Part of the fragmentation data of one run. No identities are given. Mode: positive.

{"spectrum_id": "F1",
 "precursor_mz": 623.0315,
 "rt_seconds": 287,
 "peaks": [[269.923,0.04],[289.931,0.04],[331.945,0.10],[351.949,0.06],[353.949,0.05],[393.964,0.13],[395.961,0.04],[413.971,0.11],[415.967,0.12],[455.982,0.13],[457.980,0.04],[475.990,0.18],[477.986,0.32],[540.004,0.82],[541.005,0.11],[558.016,0.23],[623.033,1.00]]}

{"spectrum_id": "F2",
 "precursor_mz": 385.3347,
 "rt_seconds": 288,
 "peaks": [[84.051,1.00],[85.055,0.05],[95.058,0.04],[97.000,0.07],[97.066,0.03],[109.073,0.04],[123.094,0.02],[126.030,0.03],[129.078,0.18],[130.062,0.66],[131.064,0.05],[144.042,0.06],[147.089,0.33],[242.232,0.09],[322.298,0.16],[323.303,0.02],[338.165,0.02],[385.336,0.28]]}

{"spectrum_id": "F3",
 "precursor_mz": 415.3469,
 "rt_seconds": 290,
 "peaks": [[70.033,0.27],[95.058,0.03],[97.047,0.06],[98.031,0.03],[107.058,0.02],[112.060,0.11],[113.045,0.05],[114.027,0.03],[114.076,0.03],[115.060,1.00],[116.044,0.56],[117.048,0.04],[119.060,0.04],[130.073,0.05],[133.040,0.58],[133.072,0.07],[134.044,0.07],[141.042,0.09],[158.070,0.46],[159.056,0.03],[159.073,0.04],[175.098,0.37],[176.100,0.03],[256.246,0.04],[333.313,0.02],[353.309,0.04],[354.290,0.19],[355.295,0.06],[361.313,0.06],[379.323,0.11],[380.312,0.10],[396.314,0.14],[397.332,0.06],[398.323,0.09],[413.343,0.90],[415.346,0.11]]}

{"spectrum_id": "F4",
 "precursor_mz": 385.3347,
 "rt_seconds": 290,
 "peaks": [[84.051,1.00],[85.054,0.05],[95.057,0.02],[109.075,0.04],[129.079,0.16],[130.024,0.03],[130.061,0.63],[131.064,0.03],[133.041,0.03],[144.044,0.04],[144.076,0.03],[147.091,0.20],[148.038,0.03],[162.059,0.02],[197.099,0.03],[242.234,0.08],[243.237,0.03],[322.297,0.07],[383.240,0.02],[385.336,0.16]]}

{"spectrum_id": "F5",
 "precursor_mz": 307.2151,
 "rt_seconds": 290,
 "peaks": [[81.040,0.03],[83.055,0.02],[93.041,0.03],[95.057,0.03],[107.058,0.05],[109.037,0.06],[111.053,0.05],[119.059,0.04],[121.075,0.03],[123.055,1.00],[124.059,0.07],[131.061,0.02],[133.077,0.04],[135.056,0.13],[135.092,0.02],[136.062,0.03],[137.072,0.05],[145.078,0.02],[147.094,0.02],[149.073,0.04],[149.110,0.04],[159.095,0.08],[161.111,0.02],[173.111,0.03],[175.091,0.03],[177.107,0.10],[191.123,0.07],[193.140,0.07],[201.109,0.03],[219.121,0.07],[237.132,0.77],[238.134,0.07],[251.149,0.05],[289.203,0.07],[307.215,0.38]]}

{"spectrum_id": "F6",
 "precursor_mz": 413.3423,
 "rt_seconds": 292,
 "peaks": [[70.034,0.17],[95.031,0.05],[95.058,0.06],[97.048,0.05],[100.046,0.05],[105.042,0.07],[107.059,0.08],[112.063,0.07],[113.044,0.08],[115.060,0.51],[116.045,0.34],[119.059,0.17],[130.073,0.05],[133.039,0.49],[133.071,0.13],[134.042,0.05],[158.071,0.54],[159.070,0.07],[175.098,0.44],[273.159,0.05],[291.146,0.05],[310.294,0.04],[353.308,0.09],[354.295,0.30],[355.296,0.06],[379.331,0.08],[380.301,0.05],[396.317,0.23],[397.331,0.05],[398.318,0.04],[411.237,0.05],[411.290,0.04],[413.342,1.00]]}

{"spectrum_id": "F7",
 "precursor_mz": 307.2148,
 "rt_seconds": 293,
 "peaks": [[95.057,0.02],[109.038,0.09],[123.055,0.20],[135.056,0.09],[159.095,0.02],[193.139,1.00],[194.143,0.13],[207.156,0.03],[237.133,0.03],[307.215,0.23]]}

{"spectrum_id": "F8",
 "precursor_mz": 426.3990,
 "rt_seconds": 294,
 "peaks": [[83.057,0.02],[84.049,0.02],[86.067,0.04],[100.047,0.67],[101.049,0.04],[102.029,0.02],[102.063,0.02],[105.043,0.05],[117.043,0.02],[140.044,0.08],[171.128,0.04],[188.157,0.02],[189.116,0.02],[213.108,0.02],[237.101,0.02],[245.040,0.02],[305.160,0.03],[307.210,0.03],[310.298,0.33],[311.302,0.07],[323.182,0.03],[324.180,0.02],[327.326,0.03],[341.191,0.04],[342.192,0.02],[354.290,0.02],[380.347,0.02],[384.392,0.02],[408.393,0.03],[409.373,0.09],[424.383,0.03],[426.399,1.00]]}

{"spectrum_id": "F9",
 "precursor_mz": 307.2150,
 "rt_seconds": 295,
 "peaks": [[81.040,0.02],[105.042,0.02],[107.058,0.03],[109.038,0.11],[123.055,0.22],[124.059,0.02],[133.077,0.02],[135.056,0.10],[143.062,0.05],[157.079,0.04],[193.140,1.00],[194.144,0.09],[207.155,0.02],[213.109,0.02],[237.134,0.03],[307.215,0.16]]}

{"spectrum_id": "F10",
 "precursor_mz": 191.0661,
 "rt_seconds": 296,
 "peaks": [[105.041,0.02],[152.039,0.05],[165.049,0.38],[166.052,0.04],[176.039,0.02],[189.050,1.00],[191.066,0.77]]}

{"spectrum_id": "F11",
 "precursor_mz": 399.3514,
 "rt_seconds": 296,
 "peaks": [[81.042,0.05],[83.053,0.05],[84.050,0.75],[85.035,0.04],[85.054,0.04],[101.079,0.05],[102.062,0.03],[109.073,0.03],[112.049,0.05],[112.088,0.03],[119.062,0.05],[123.091,0.05],[129.077,0.69],[130.061,1.00],[131.064,0.03],[133.040,0.20],[135.055,0.04],[135.093,0.03],[137.110,0.04],[145.076,0.04],[147.089,0.44],[148.091,0.03],[166.029,0.03],[183.129,0.03],[257.109,0.03],[258.170,0.03],[336.313,0.03],[364.325,0.03],[379.301,0.03],[382.247,0.03],[382.327,0.04],[399.349,0.50]]}

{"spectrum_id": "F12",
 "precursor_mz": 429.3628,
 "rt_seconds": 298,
 "peaks": [[70.033,0.18],[97.047,0.03],[97.072,0.02],[112.059,0.02],[113.044,0.04],[114.028,0.03],[115.060,1.00],[116.044,0.35],[133.072,0.07],[141.043,0.05],[158.069,0.18],[159.059,0.03],[175.097,0.10],[368.306,0.08],[369.308,0.02],[375.326,0.07],[393.338,0.13],[394.325,0.10],[395.328,0.02],[410.331,0.05],[411.350,0.08],[412.338,0.08],[413.345,0.03],[427.357,0.35],[429.362,0.10]]}

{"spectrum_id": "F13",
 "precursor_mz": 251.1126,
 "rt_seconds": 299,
 "peaks": [[91.025,0.08],[93.041,0.05],[95.023,0.04],[95.057,0.10],[105.042,0.36],[107.058,0.05],[117.042,0.08],[119.057,0.04],[121.074,0.06],[126.066,0.06],[131.026,0.14],[133.040,1.00],[133.074,0.07],[134.043,0.11],[135.057,0.05],[137.035,0.06],[145.042,0.12],[146.049,0.15],[147.056,0.05],[149.073,0.07],[151.052,0.06],[167.050,0.05],[179.065,0.06],[193.059,0.05],[193.099,0.11],[193.139,0.10],[203.060,0.04],[205.073,0.08],[218.090,0.05],[249.169,0.05]]}

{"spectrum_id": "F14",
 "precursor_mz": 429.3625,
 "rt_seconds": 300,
 "peaks": [[70.033,0.11],[97.047,0.02],[97.072,0.02],[112.060,0.10],[113.045,0.02],[114.078,0.03],[115.060,0.54],[116.045,0.30],[117.049,0.03],[130.072,0.03],[133.072,0.04],[141.042,0.03],[158.070,0.47],[159.070,0.02],[175.098,0.35],[176.099,0.03],[179.018,0.02],[270.266,0.03],[324.314,0.03],[325.318,0.02],[367.326,0.03],[368.307,0.29],[369.308,0.07],[393.338,0.05],[394.332,0.03],[410.330,0.16],[411.346,0.06],[412.338,0.04],[427.358,1.00],[429.364,0.09]]}

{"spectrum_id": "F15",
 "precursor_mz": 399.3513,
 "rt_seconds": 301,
 "peaks": [[81.041,0.04],[84.051,1.00],[85.054,0.03],[91.027,0.03],[96.017,0.03],[97.002,0.06],[98.033,0.05],[115.059,0.05],[117.047,0.03],[119.062,0.11],[120.066,0.03],[126.030,0.07],[130.062,0.42],[131.067,0.03],[144.041,0.24],[147.092,0.18],[232.089,0.03],[239.219,0.03],[256.246,0.33],[257.255,0.03],[336.316,0.10],[399.349,0.29]]}

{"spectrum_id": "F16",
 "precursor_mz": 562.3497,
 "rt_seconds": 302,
 "peaks": [[73.973,0.03],[90.025,0.08],[95.056,0.04],[101.041,0.03],[106.988,0.05],[114.010,0.03],[114.995,0.07],[123.091,0.03],[132.024,0.03],[133.007,0.23],[147.053,0.15],[150.035,0.23],[160.023,0.04],[179.017,0.30],[180.020,0.03],[218.031,0.03],[239.222,0.07],[240.220,0.03],[248.053,0.04],[256.249,1.00],[257.251,0.19],[280.246,0.04],[294.229,0.08],[298.264,0.08],[308.247,0.32],[309.248,0.04],[316.257,0.02],[319.262,0.02],[365.273,0.06],[371.250,0.07],[388.278,0.18],[389.281,0.07],[398.267,0.08],[416.276,0.06],[436.314,0.05],[454.331,0.03]]}

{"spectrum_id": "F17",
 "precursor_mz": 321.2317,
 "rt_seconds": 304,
 "peaks": [[81.039,0.04],[95.021,0.04],[95.056,0.11],[107.057,0.12],[109.038,0.05],[111.054,0.07],[119.060,0.11],[122.046,0.04],[123.055,1.00],[124.058,0.09],[127.050,0.04],[133.076,0.05],[135.057,0.16],[137.072,0.06],[143.062,0.05],[146.082,0.04],[147.094,0.06],[149.071,0.03],[149.108,0.05],[156.073,0.04],[157.075,0.06],[159.057,0.05],[159.098,0.06],[160.100,0.04],[177.106,0.11],[189.107,0.04],[191.121,0.07],[205.140,0.07],[207.154,0.08],[219.118,0.10],[237.133,0.74],[238.137,0.09],[251.153,0.07],[279.267,0.03],[285.210,0.04],[321.233,0.22]]}

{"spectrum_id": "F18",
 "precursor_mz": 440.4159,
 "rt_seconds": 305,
 "peaks": [[72.050,0.04],[100.047,0.32],[126.066,0.04],[171.125,0.05],[175.093,0.04],[188.155,0.04],[217.108,0.03],[231.040,0.03],[231.076,0.03],[289.165,0.06],[324.315,0.26],[325.320,0.05],[422.407,0.03],[423.386,0.09],[424.395,0.04],[438.193,0.04],[438.280,0.05],[438.780,0.03],[440.414,1.00]]}

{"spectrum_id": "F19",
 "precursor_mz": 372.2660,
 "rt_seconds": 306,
 "peaks": [[81.040,0.02],[84.014,0.49],[84.931,0.02],[85.018,0.02],[85.071,0.03],[95.057,0.09],[102.027,0.34],[103.031,0.03],[109.076,0.05],[130.025,1.00],[131.029,0.05],[148.037,0.85],[149.040,0.05],[273.165,0.02],[301.156,0.03]]}

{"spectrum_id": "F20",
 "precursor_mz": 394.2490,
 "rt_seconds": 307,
 "peaks": [[84.049,0.04],[91.023,0.07],[95.057,0.05],[105.042,0.06],[107.057,0.10],[108.058,0.03],[119.059,1.00],[135.056,0.26],[135.093,0.04],[136.053,0.06],[137.068,0.05],[141.979,0.03],[145.076,0.04],[165.033,0.11],[170.017,0.05],[170.992,0.03],[171.097,0.05],[193.044,0.05],[195.074,0.04],[202.061,0.03],[204.991,0.03],[219.001,0.03],[233.080,0.03],[245.094,0.04],[269.172,0.06],[271.120,0.07],[273.163,0.04],[287.142,0.04],[289.134,0.04],[296.177,0.06],[332.204,0.04],[392.290,0.05],[394.247,0.11]]}

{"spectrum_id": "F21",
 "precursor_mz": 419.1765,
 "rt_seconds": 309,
 "peaks": [[107.059,0.05],[109.074,0.05],[119.058,0.05],[146.957,0.24],[149.003,0.05],[166.032,0.11],[166.065,0.06],[203.026,0.08],[221.040,0.21],[285.097,0.06],[313.150,0.05],[321.134,0.20],[352.274,0.14],[353.272,0.05],[361.256,0.05],[417.253,0.06],[419.174,1.00]]}

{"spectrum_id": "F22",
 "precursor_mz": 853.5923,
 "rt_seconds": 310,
 "peaks": [[225.982,0.02],[301.163,0.02],[851.270,0.29],[851.530,0.08],[853.590,1.00]]}

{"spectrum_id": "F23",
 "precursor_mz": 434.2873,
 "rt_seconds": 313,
 "peaks": [[86.065,0.05],[88.975,0.06],[97.000,0.07],[97.035,0.05],[106.988,0.05],[109.073,0.09],[119.056,0.03],[119.986,0.13],[122.001,0.09],[123.092,0.03],[132.024,0.05],[133.006,0.07],[137.114,0.03],[144.043,0.08],[150.034,0.07],[160.019,0.06],[161.012,0.05],[178.034,0.08],[179.017,1.00],[180.020,0.16],[181.012,0.05],[196.046,0.25],[203.034,0.04],[237.208,0.04],[256.253,0.08],[270.264,0.06],[280.251,0.07],[313.266,0.04],[319.169,0.04],[326.257,0.19],[358.229,0.11]]}

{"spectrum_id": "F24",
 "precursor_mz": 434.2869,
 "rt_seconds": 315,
 "peaks": [[88.976,0.05],[95.056,0.04],[106.988,0.07],[114.010,0.03],[119.986,0.23],[122.001,0.10],[132.023,0.06],[133.008,0.07],[160.021,0.07],[161.006,0.04],[178.033,0.07],[179.017,1.00],[180.020,0.08],[181.014,0.04],[196.045,0.34],[197.048,0.02],[256.249,0.06],[280.251,0.06],[313.262,0.10],[314.267,0.03],[326.258,0.29],[327.262,0.05],[358.231,0.17],[359.234,0.04]]}

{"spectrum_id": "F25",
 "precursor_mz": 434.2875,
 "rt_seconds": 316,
 "peaks": [[81.040,0.02],[88.975,0.08],[95.056,0.04],[104.972,0.02],[106.988,0.07],[114.012,0.04],[119.985,0.26],[121.076,0.02],[122.001,0.07],[132.025,0.05],[133.007,0.08],[150.034,0.03],[160.021,0.06],[161.005,0.05],[178.032,0.08],[179.017,1.00],[180.020,0.09],[181.013,0.05],[196.044,0.23],[252.253,0.02],[256.249,0.06],[280.250,0.07],[312.225,0.02],[313.263,0.08],[326.258,0.29],[327.263,0.05],[358.232,0.13],[359.233,0.02]]}

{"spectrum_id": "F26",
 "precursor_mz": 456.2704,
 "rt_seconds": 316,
 "peaks": [[95.053,0.03],[131.061,0.03],[166.064,0.03],[172.022,0.06],[173.005,0.13],[200.999,0.05],[218.029,0.50],[219.031,0.05],[220.023,0.03],[453.294,0.03],[454.301,0.03],[456.271,1.00]]}

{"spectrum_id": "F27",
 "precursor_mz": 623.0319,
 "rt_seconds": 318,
 "peaks": [[269.923,0.04],[289.930,0.04],[331.943,0.07],[337.225,0.05],[351.954,0.06],[353.945,0.04],[373.953,0.04],[393.965,0.19],[413.972,0.10],[415.964,0.10],[455.985,0.14],[457.983,0.06],[475.991,0.15],[477.985,0.30],[478.986,0.04],[540.003,0.84],[541.006,0.13],[558.013,0.25],[623.032,1.00]]}

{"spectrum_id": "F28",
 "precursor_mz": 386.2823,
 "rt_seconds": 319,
 "peaks": [[81.040,0.04],[83.055,0.03],[84.014,0.39],[84.998,0.02],[85.073,0.03],[95.057,0.06],[102.027,0.38],[109.073,0.06],[123.090,0.03],[130.025,1.00],[131.028,0.07],[148.037,0.67],[149.041,0.04]]}

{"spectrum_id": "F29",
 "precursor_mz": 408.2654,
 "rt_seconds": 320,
 "peaks": [[91.025,0.06],[105.042,0.08],[119.024,0.11],[123.019,0.10],[133.040,0.07],[136.051,1.00],[137.055,0.14],[147.021,0.12],[152.048,0.34],[165.034,0.65],[181.031,0.07],[182.062,0.23],[199.048,0.07],[209.067,0.12],[213.059,0.10],[217.055,0.05],[223.084,0.12],[227.079,0.15],[231.076,0.18],[241.095,0.22],[242.099,0.05],[245.090,0.25],[246.094,0.05],[251.152,0.18],[259.107,0.21],[269.165,0.21],[270.165,0.05],[279.151,0.13],[287.177,0.41],[297.161,0.45],[298.163,0.10],[305.188,0.10],[315.175,0.34],[316.178,0.08],[333.184,0.20],[408.265,0.10]]}

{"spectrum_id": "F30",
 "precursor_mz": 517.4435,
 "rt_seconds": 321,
 "peaks": [[69.037,0.10],[71.054,0.03],[83.055,0.33],[85.072,0.04],[97.072,0.54],[98.076,0.04],[109.073,0.02],[111.090,0.49],[112.093,0.04],[113.107,0.02],[125.107,0.29],[126.110,0.03],[135.092,0.02],[139.124,0.14],[149.109,0.02],[153.140,0.03],[157.137,0.02],[195.191,0.03],[205.177,0.02],[213.203,1.00],[214.207,0.17]]}

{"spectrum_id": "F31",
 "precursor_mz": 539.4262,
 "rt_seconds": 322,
 "peaks": [[185.090,0.02],[227.080,0.03],[231.075,0.03],[241.097,0.02],[245.091,0.03],[251.153,0.03],[259.107,0.05],[269.164,0.07],[273.122,0.03],[279.150,0.04],[281.196,1.00],[282.198,0.20],[287.179,0.10],[296.200,0.03],[297.162,0.09],[305.188,0.02],[315.173,0.11],[333.184,0.07],[334.187,0.02]]}

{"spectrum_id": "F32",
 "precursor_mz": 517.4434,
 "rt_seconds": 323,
 "peaks": [[69.038,0.17],[81.038,0.04],[83.055,0.61],[84.058,0.02],[85.071,0.06],[95.055,0.03],[97.072,0.67],[98.076,0.07],[103.050,0.03],[107.058,0.02],[111.056,0.02],[111.090,0.72],[112.093,0.09],[113.105,0.03],[121.074,0.03],[123.090,0.02],[125.107,0.37],[127.126,0.02],[129.102,0.02],[135.090,0.04],[137.107,0.03],[139.125,0.17],[149.111,0.02],[150.113,0.02],[153.104,0.02],[156.057,0.02],[159.061,0.03],[169.175,0.02],[195.191,0.03],[205.178,0.02],[213.204,1.00],[214.208,0.20],[254.238,0.02],[315.177,0.03]]}

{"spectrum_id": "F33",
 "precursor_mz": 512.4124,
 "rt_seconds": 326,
 "peaks": [[89.030,0.33],[133.062,0.39],[134.064,0.03],[177.090,0.22],[195.103,0.03],[221.123,0.03],[239.131,0.03],[259.153,0.03],[283.162,0.05],[327.189,0.23],[328.197,0.04],[453.211,0.09],[454.216,0.06],[509.275,1.00],[510.279,0.46]]}

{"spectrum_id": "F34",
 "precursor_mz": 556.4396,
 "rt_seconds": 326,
 "peaks": [[89.030,0.09],[133.059,0.17],[140.043,0.03],[153.041,0.03],[177.088,0.05],[215.181,0.04],[259.155,0.04],[271.144,0.04],[289.154,0.14],[295.211,0.05],[301.163,0.11],[307.172,0.04],[317.196,0.07],[321.228,0.03],[327.188,0.03],[335.208,0.03],[343.214,0.09],[371.218,0.07],[372.236,0.03],[421.243,0.03],[490.259,0.03],[509.276,1.00],[510.278,0.27],[511.283,0.05],[554.358,0.09],[554.854,0.06]]}

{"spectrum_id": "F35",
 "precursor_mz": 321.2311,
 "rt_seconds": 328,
 "peaks": [[81.039,0.08],[83.053,0.05],[93.041,0.07],[95.056,0.09],[105.043,0.05],[107.059,0.08],[109.036,0.12],[109.075,0.04],[111.053,0.05],[121.077,0.08],[123.055,1.00],[124.058,0.09],[131.061,0.04],[133.078,0.04],[135.056,0.18],[135.093,0.04],[137.069,0.07],[145.075,0.05],[147.094,0.09],[149.073,0.07],[159.093,0.14],[165.107,0.05],[173.113,0.06],[175.093,0.04],[177.105,0.15],[191.124,0.11],[193.140,0.58],[194.144,0.11],[207.119,0.04],[219.122,0.10],[247.189,0.04],[251.150,0.17],[252.152,0.04],[261.204,0.03],[289.203,0.07],[321.231,0.37]]}

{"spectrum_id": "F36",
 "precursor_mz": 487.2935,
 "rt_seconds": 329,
 "peaks": [[263.032,0.37],[264.037,0.08],[319.099,0.71],[320.102,0.16],[375.164,1.00],[376.168,0.23],[377.167,0.03],[393.174,0.02],[431.228,0.13],[432.233,0.04]]}

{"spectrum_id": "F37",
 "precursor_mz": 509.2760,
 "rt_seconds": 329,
 "peaks": [[89.029,0.01],[104.079,0.01],[301.162,0.01],[377.168,0.01],[433.241,0.01],[453.213,0.11],[454.216,0.03],[471.225,0.01],[506.348,0.01],[507.327,0.04],[509.275,1.00]]}

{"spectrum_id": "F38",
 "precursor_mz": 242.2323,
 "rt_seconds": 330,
 "peaks": [[69.036,0.02],[74.029,0.02],[83.055,0.02],[88.045,0.09],[100.048,0.02],[102.064,0.10],[114.065,0.01],[116.081,0.08],[121.075,0.02],[130.101,0.04],[136.093,0.01],[141.041,0.01],[158.131,0.02],[173.074,0.01],[198.205,0.01],[200.183,0.02],[242.232,1.00]]}

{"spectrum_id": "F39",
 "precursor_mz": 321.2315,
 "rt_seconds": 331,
 "peaks": [[71.053,0.02],[84.999,0.03],[107.058,0.04],[109.038,0.10],[109.072,0.02],[110.039,0.03],[113.071,0.02],[119.062,0.04],[121.078,0.03],[123.054,0.24],[131.060,0.02],[135.055,0.04],[140.049,0.02],[141.066,0.03],[145.079,0.02],[149.108,0.03],[159.097,0.03],[165.106,0.02],[177.108,0.04],[179.086,0.02],[187.132,0.02],[193.139,1.00],[194.144,0.13],[205.142,0.03],[207.154,0.04],[210.070,0.02],[219.159,0.03],[229.179,0.04],[245.173,0.04],[251.152,0.04],[261.211,0.03],[271.189,0.04],[290.211,0.02],[301.162,0.03],[319.208,0.03],[321.229,0.10]]}

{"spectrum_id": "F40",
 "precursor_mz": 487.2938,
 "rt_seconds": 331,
 "peaks": [[263.033,0.37],[264.035,0.06],[301.154,0.02],[319.098,0.66],[320.102,0.14],[375.165,1.00],[376.165,0.23],[377.166,0.04],[393.171,0.04],[431.233,0.09],[432.228,0.05],[485.350,0.02]]}

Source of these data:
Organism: Amycolatopsis sp. AA4
MS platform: impact HD
Sample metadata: genome: CP024894; extract: 50% methanol in water; medium: ISP2 agar; method: C18 reversed phase, positive ESI, Q-TOF (impact HD); strain: AA4; time: 4 days
Project: Amycolatopsis sp AA4 - small dataset
Tags: Amycolatopsis, Actinobacteria
